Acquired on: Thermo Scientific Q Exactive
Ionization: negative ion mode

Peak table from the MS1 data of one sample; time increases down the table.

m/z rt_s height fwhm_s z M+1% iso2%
140.964 441 3.6e5 7 - - -
123.858 441 1.3e5 12 - - -
216.830 442 1.0e5 39 - - -
125.945 442 1.0e5 10 - - -
140.964 444 2.9e5 3 - - -
134.866 444 2.8e5 14 - - -
225.796 444 2.4e5 41 - - -
167.851 444 8.9e4 51 - - -
214.833 444 3.5e5 44 - - -
169.850 444 1.3e5 118 - - -
125.854 445 9.9e4 10 - - -
182.922 445 3.4e4 5 - - -
159.869 446 7.3e4 54 - - -
123.989 446 6.5e4 86 - - -
290.023 446 4.8e4 17 - - -
171.848 446 4.0e4 47 - - -
122.025 447 1.0e5 4 - - -
143.035 447 4.7e4 181 - - -
273.992 447 3.4e4 23 - - -
250.031 448 2.2e5 17 - - -
288.120 448 5.9e4 12 - - -
337.063 448 4.3e4 9 - - -
132.966 449 1.6e5 11 - - -
228.049 449 1.4e5 17 - - -
123.947 449 1.1e5 10 - - -
359.045 449 3.9e4 14 - - -
98.056 449 3.1e4 19 - - -
231.023 449 1.1e5 8 - - -
519.075 449 3.6e4 11 - - -
147.043 449 3.1e4 12 - - -
123.858 450 1.3e5 15 - - -
125.855 450 9.1e4 10 - - -
315.081 450 5.0e4 8 - - -
99.028 450 1.2e5 15 - - -
332.034 450 4.5e4 20 - - -
122.025 451 9.1e4 5 - - -
133.063 452 2.2e5 9 - - -
497.093 452 4.4e4 12 - - -
306.247 452 3.7e4 12 - - -
122.033 453 1.9e5 137 - - -
164.035 453 4.1e4 130 - - -
366.990 453 3.2e4 33 - - -
273.134 454 4.7e4 107 - - -
173.057 454 4.7e4 14 - - -
123.946 455 9.4e4 21 - - -
306.248 455 7.5e4 12 - - -
289.129 455 3.7e4 110 - - -
206.058 455 3.4e4 11 - - -
308.081 456 9.4e4 15 - - -
413.124 456 5.3e4 7 - - -
309.076 456 4.3e4 12 - - -
272.089 456 1.5e5 16 - - -
304.061 457 6.1e4 18 - - -
307.074 457 5.9e4 10 - - -
321.087 457 1.2e5 24 - - -
111.947 457 4.6e4 29 - - -
635.142 457 3.7e4 10 - - -
613.160 457 3.5e4 11 - - -
211.134 457 3.2e4 179 - - -
72.993 458 1.9e5 14 - - -
279.035 458 6.7e4 12 - - -
679.106 458 3.8e4 13 - - -
125.950 458 3.6e4 26 - - -
344.032 458 3.1e4 22 - - -
71.014 459 3.1e5 15 - - -
350.040 459 1.6e5 24 1 14 -
159.011 459 9.3e4 11 - - -
100.004 459 7.5e4 80 - - -
236.988 459 6.8e4 13 - - -
281.249 459 3.5e4 114 - - -
95.952 460 1.0e5 24 - - -
306.041 460 3.2e4 15 - - -
372.022 460 5.8e4 12 - - -
217.992 460 5.3e4 15 - - -
410.062 461 8.1e4 18 - - -
413.170 461 3.9e4 17 - - -
125.036 461 3.1e4 34 - - -
141.070 461 3.5e5 3 - - -
206.942 461 3.6e4 106 - - -
306.250 463 4.6e4 5 - - -
410.563 463 4.1e4 11 - - -
176.984 463 3.4e4 143 - - -
247.119 463 3.0e4 172 - - -
432.043 463 5.5e4 22 - - -
141.071 464 3.5e5 5 - - -
79.957 464 9.9e4 41 - - -
403.556 464 4.9e4 11 - - -
132.965 464 3.6e5 8 - - -
88.040 466 1.6e5 27 - - -
141.071 466 3.2e5 5 - - -
125.946 466 6.4e4 9 - - -
247.971 466 5.5e4 20 - - -
214.033 467 3.2e4 13 - - -
140.963 467 3.6e5 10 1 5 -
132.868 467 3.3e5 10 - - -
133.033 469 5.5e4 22 - - -
123.858 469 9.6e4 14 - - -
125.854 469 7.7e4 21 - - -
145.971 469 3.0e4 44 - - -
236.015 470 4.9e4 23 - - -
